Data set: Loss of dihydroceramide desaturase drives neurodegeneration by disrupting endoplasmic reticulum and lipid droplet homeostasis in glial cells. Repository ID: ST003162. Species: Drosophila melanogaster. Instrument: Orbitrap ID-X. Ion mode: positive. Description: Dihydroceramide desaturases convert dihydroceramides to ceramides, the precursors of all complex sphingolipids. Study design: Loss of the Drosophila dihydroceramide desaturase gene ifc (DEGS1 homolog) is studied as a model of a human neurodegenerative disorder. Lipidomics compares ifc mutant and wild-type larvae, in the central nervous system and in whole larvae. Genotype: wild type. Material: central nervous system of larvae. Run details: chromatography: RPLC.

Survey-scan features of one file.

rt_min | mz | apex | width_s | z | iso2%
3.34 | 735.500 | 3.2e5 | 2 | - | -
3.34 | 764.552 | 2.3e5 | 2 | 1 | 13
3.34 | 440.358 | 1.5e5 | 9 | - | -
3.34 | 424.363 | 1.5e5 | 2 | 1 | -
3.34 | 709.523 | 1.4e5 | 3 | - | -
3.34 | 792.583 | 1.3e5 | 2 | 1 | -
3.34 | 452.277 | 9.6e4 | 5 | 1 | -
3.34 | 722.505 | 9.5e4 | 3 | 1 | -
3.34 | 379.306 | 5.5e4 | 3 | - | -
3.34 | 571.081 | 4.5e4 | 4 | - | -
3.34 | 440.337 | 4.5e4 | 3 | - | -
3.34 | 725.969 | 4.5e4 | 1 | - | -
3.37 | 734.541 | 2.6e5 | 4 | 1 | -
3.37 | 691.474 | 2.0e5 | 4 | - | -
3.37 | 720.526 | 1.8e5 | 2 | 1 | -
3.37 | 665.493 | 1.2e5 | 2 | - | -
3.37 | 748.558 | 6.8e4 | 2 | 1 | -
3.37 | 648.440 | 5.0e4 | 2 | - | -
3.37 | 351.243 | 4.8e4 | 3 | - | -
3.38 | 264.899 | 1.3e5 | 2 | - | -
3.38 | 462.845 | 8.7e4 | 4 | - | -
3.38 | 224.907 | 8.1e4 | 2 | - | -
3.38 | 810.686 | 6.0e4 | 2 | - | -
3.38 | 531.408 | 4.4e4 | 1 | - | -
3.39 | 1100.754 | 2.8e5 | 2 | - | -
3.39 | 225.207 | 1.6e5 | 2 | - | -
3.39 | 647.435 | 1.5e5 | 5 | - | -
3.39 | 984.723 | 1.3e5 | 2 | - | -
3.39 | 380.337 | 1.3e5 | 3 | - | -
3.39 | 694.779 | 1.2e5 | 2 | - | -
3.39 | 210.134 | 1.1e5 | 2 | - | -
3.39 | 786.775 | 1.1e5 | 2 | - | -
3.39 | 779.756 | 1.1e5 | 2 | - | -
3.39 | 277.927 | 1.1e5 | 2 | - | -
3.39 | 925.885 | 1.0e5 | 4 | - | -
3.39 | 396.887 | 1.0e5 | 3 | - | -
3.39 | 955.721 | 1.0e5 | 3 | - | -
3.39 | 632.792 | 9.7e4 | 2 | - | -
3.39 | 253.239 | 9.3e4 | 2 | - | -
3.39 | 282.906 | 8.6e4 | 2 | - | -
3.39 | 335.279 | 8.4e4 | 3 | - | -
3.39 | 267.172 | 7.6e4 | 2 | - | -
3.39 | 354.940 | 6.5e4 | 3 | - | -
3.39 | 353.939 | 6.2e4 | 3 | - | -
3.39 | 274.976 | 5.8e4 | 3 | - | -
3.40 | 924.791 | 2.6e5 | 4 | - | -
3.40 | 880.827 | 1.6e5 | 3 | - | -
3.40 | 1078.772 | 1.5e5 | 3 | - | -
3.40 | 1144.717 | 8.6e4 | 3 | - | -
3.40 | 801.739 | 7.3e4 | 4 | - | -
3.40 | 946.773 | 2.8e5 | 3 | - | -
3.40 | 242.917 | 2.4e5 | 3 | - | -
3.40 | 1122.736 | 2.0e5 | 3 | - | -
3.40 | 792.791 | 1.8e5 | 3 | - | -
3.40 | 434.846 | 1.5e5 | 2 | - | -
3.40 | 1298.699 | 1.1e5 | 2 | - | -
3.40 | 465.904 | 8.2e4 | 5 | - | -
3.40 | 456.837 | 8.2e4 | 2 | - | -
3.40 | 1320.683 | 8.0e4 | 3 | - | -
3.40 | 273.955 | 7.6e4 | 2 | - | -
3.40 | 836.756 | 7.2e4 | 4 | - | -
3.40 | 449.810 | 6.9e4 | 4 | - | -
3.40 | 1430.697 | 5.6e4 | 3 | - | -
3.40 | 573.957 | 5.5e4 | 52 | - | -
3.40 | 456.828 | 5.4e4 | 2 | - | -
3.40 | 1166.699 | 5.4e4 | 5 | - | -
3.40 | 430.837 | 5.3e4 | 4 | - | -
3.40 | 1131.683 | 5.0e4 | 2 | - | -
3.40 | 574.868 | 4.8e4 | 4 | - | -
3.40 | 1116.720 | 4.4e4 | 2 | - | -
3.40 | 446.874 | 4.4e4 | 4 | - | -
3.41 | 484.384 | 9.5e4 | 4 | - | -
3.42 | 424.342 | 3.0e5 | 4 | - | -
3.42 | 664.490 | 2.9e5 | 2 | - | -
3.42 | 764.792 | 2.3e5 | 3 | - | -
3.42 | 757.774 | 2.1e5 | 2 | - | -
3.42 | 968.754 | 2.0e5 | 3 | - | -
3.42 | 198.953 | 1.7e5 | 2 | - | -
3.42 | 431.909 | 1.5e5 | 2 | - | -
3.42 | 947.865 | 1.5e5 | 2 | - | -
3.42 | 408.893 | 1.4e5 | 2 | - | -
3.42 | 634.452 | 1.3e5 | 2 | - | -
3.42 | 668.474 | 1.2e5 | 5 | - | -
3.42 | 1276.716 | 1.2e5 | 2 | - | -
3.42 | 771.903 | 1.2e5 | 2 | - | -
3.42 | 814.772 | 1.1e5 | 3 | - | -
3.42 | 203.081 | 1.1e5 | 2 | - | -
3.42 | 940.755 | 1.1e5 | 4 | - | -
3.42 | 1056.790 | 9.9e4 | 2 | - | -
3.42 | 1123.830 | 9.6e4 | 2 | - | -
3.42 | 1160.686 | 9.1e4 | 2 | - | -
3.42 | 678.479 | 8.0e4 | 2 | - | -
3.42 | 204.089 | 7.9e4 | 2 | - | -
3.42 | 550.869 | 7.6e4 | 2 | - | -
3.42 | 258.279 | 7.6e4 | 2 | - | -
3.42 | 671.499 | 7.5e4 | 4 | - | -
3.42 | 384.347 | 7.3e4 | 4 | - | -
3.42 | 448.290 | 7.1e4 | 1 | - | -
3.45 | 603.793 | 1.9e5 | 2 | - | -
3.45 | 962.740 | 1.4e5 | 2 | - | -
3.45 | 947.867 | 1.4e5 | 3 | - | -
3.45 | 621.465 | 1.4e5 | 3 | - | -
3.45 | 1144.718 | 1.2e5 | 2 | - | -
3.45 | 779.756 | 1.1e5 | 2 | - | -
3.45 | 547.367 | 1.0e5 | 2 | - | -
3.45 | 955.720 | 9.8e4 | 2 | - | -
3.45 | 969.848 | 9.7e4 | 2 | - | -
3.45 | 304.888 | 9.7e4 | 2 | - | -
3.45 | 1138.703 | 9.1e4 | 3 | - | -
3.45 | 990.735 | 9.0e4 | 2 | - | -
3.45 | 715.526 | 8.7e4 | 2 | 2 | -
3.45 | 705.534 | 8.4e4 | 2 | - | -
3.45 | 933.738 | 8.3e4 | 3 | - | -
3.45 | 412.873 | 7.3e4 | 3 | - | -
3.45 | 222.029 | 6.9e4 | 2 | - | -
3.45 | 425.346 | 6.8e4 | 3 | - | -
3.45 | 625.774 | 6.6e4 | 2 | - | -
3.45 | 984.720 | 6.1e4 | 2 | - | -
3.45 | 694.014 | 6.1e4 | 3 | - | -
3.45 | 274.274 | 5.6e4 | 2 | - | -
3.46 | 1276.719 | 1.0e5 | 3 | - | -
3.47 | 676.499 | 2.7e5 | 3 | 1 | -
3.47 | 704.531 | 2.0e5 | 3 | - | -
3.47 | 577.441 | 2.0e5 | 2 | - | -
3.47 | 643.374 | 1.5e5 | 2 | - | -
3.47 | 576.367 | 1.4e5 | 1 | - | -
3.47 | 643.364 | 1.3e5 | 2 | 1 | -
3.47 | 440.358 | 1.3e5 | 3 | - | -
3.47 | 453.221 | 9.7e4 | 3 | - | -
3.47 | 1254.737 | 8.6e4 | 3 | - | -
3.47 | 619.318 | 8.3e4 | 2 | - | -
3.47 | 1123.831 | 7.4e4 | 2 | - | -
3.47 | 725.467 | 6.8e4 | 3 | - | -
3.47 | 415.212 | 6.4e4 | 1 | - | -
3.47 | 635.456 | 6.0e4 | 2 | - | -
3.47 | 528.410 | 5.6e4 | 1 | - | -
3.47 | 548.379 | 5.0e4 | 2 | - | -
3.47 | 470.347 | 4.6e4 | 3 | - | -
3.49 | 566.847 | 3.2e5 | 2 | - | -
3.49 | 576.376 | 2.9e5 | 2 | - | -
3.49 | 580.422 | 2.0e5 | 5 | - | -
3.49 | 660.505 | 1.8e5 | 5 | 1 | -
3.49 | 599.338 | 1.7e5 | 3 | - | -
3.49 | 1144.719 | 1.2e5 | 2 | - | -
3.49 | 925.885 | 1.0e5 | 3 | - | -
3.49 | 198.953 | 1.0e5 | 2 | - | -
3.49 | 431.909 | 8.5e4 | 3 | - | -
3.49 | 561.390 | 7.8e4 | 4 | - | -
3.49 | 617.436 | 7.7e4 | 1 | - | -
3.49 | 514.373 | 7.1e4 | 2 | - | -
3.49 | 531.373 | 6.7e4 | 2 | - | -
3.49 | 1160.687 | 5.2e4 | 2 | - | -
3.49 | 505.324 | 4.9e4 | 2 | - | -
3.50 | 590.426 | 1.4e5 | 3 | 1 | -
3.50 | 810.686 | 8.7e4 | 3 | - | -
3.50 | 598.453 | 8.2e4 | 6 | - | -
3.50 | 422.873 | 6.8e4 | 2 | - | -
3.50 | 600.342 | 5.6e4 | 3 | - | -
3.50 | 648.494 | 5.6e4 | 3 | - | -
3.50 | 616.464 | 4.9e4 | 2 | - | -
3.50 | 588.838 | 4.8e4 | 2 | - | -
3.51 | 725.468 | 7.5e4 | 3 | - | -
3.52 | 478.293 | 1.8e5 | 2 | 1 | -
3.52 | 1122.735 | 1.7e5 | 2 | - | -
3.52 | 332.331 | 1.5e5 | 2 | - | -
3.52 | 1145.810 | 1.3e5 | 2 | - | -
3.52 | 225.207 | 1.2e5 | 2 | - | -
3.52 | 1320.677 | 1.2e5 | 2 | - | -
3.52 | 403.233 | 1.1e5 | 4 | - | -
3.52 | 442.316 | 9.6e4 | 2 | - | -
3.52 | 210.134 | 9.1e4 | 2 | - | -
3.52 | 660.489 | 9.0e4 | 3 | - | -
3.52 | 460.269 | 8.9e4 | 2 | - | -
3.52 | 616.827 | 2.1e5 | 4 | - | -
3.52 | 990.737 | 8.6e4 | 2 | - | -
3.52 | 1056.791 | 7.0e4 | 4 | - | -
3.52 | 1160.684 | 6.6e4 | 4 | - | -
3.52 | 801.739 | 5.8e4 | 3 | - | -
3.52 | 1321.776 | 5.7e4 | 2 | - | -
3.52 | 724.967 | 4.5e4 | 4 | - | -
3.54 | 984.721 | 4.9e4 | 3 | - | -
3.54 | 264.899 | 4.6e4 | 4 | - | -
3.55 | 792.791 | 1.9e5 | 4 | - | -
3.55 | 1276.718 | 8.8e4 | 2 | - | -
3.55 | 933.738 | 7.7e4 | 2 | - | -
3.55 | 418.869 | 7.2e4 | 2 | - | -
3.55 | 578.873 | 6.9e4 | 2 | - | -
3.55 | 572.851 | 6.4e4 | 2 | - | -
3.55 | 456.828 | 6.1e4 | 3 | - | -
3.55 | 456.837 | 5.3e4 | 2 | - | -
3.55 | 508.003 | 5.1e4 | 2 | - | -
3.55 | 728.849 | 5.1e4 | 2 | - | -
3.55 | 594.832 | 4.9e4 | 2 | - | -
3.55 | 1116.722 | 4.8e4 | 5 | - | -
3.55 | 694.780 | 4.6e4 | 3 | - | -
3.55 | 219.018 | 4.5e4 | 2 | - | -
3.55 | 1474.663 | 4.5e4 | 2 | - | -
3.55 | 1182.667 | 4.3e4 | 4 | - | -
3.57 | 532.360 | 3.2e5 | 6 | - | -
3.57 | 588.447 | 2.4e5 | 5 | 1 | -
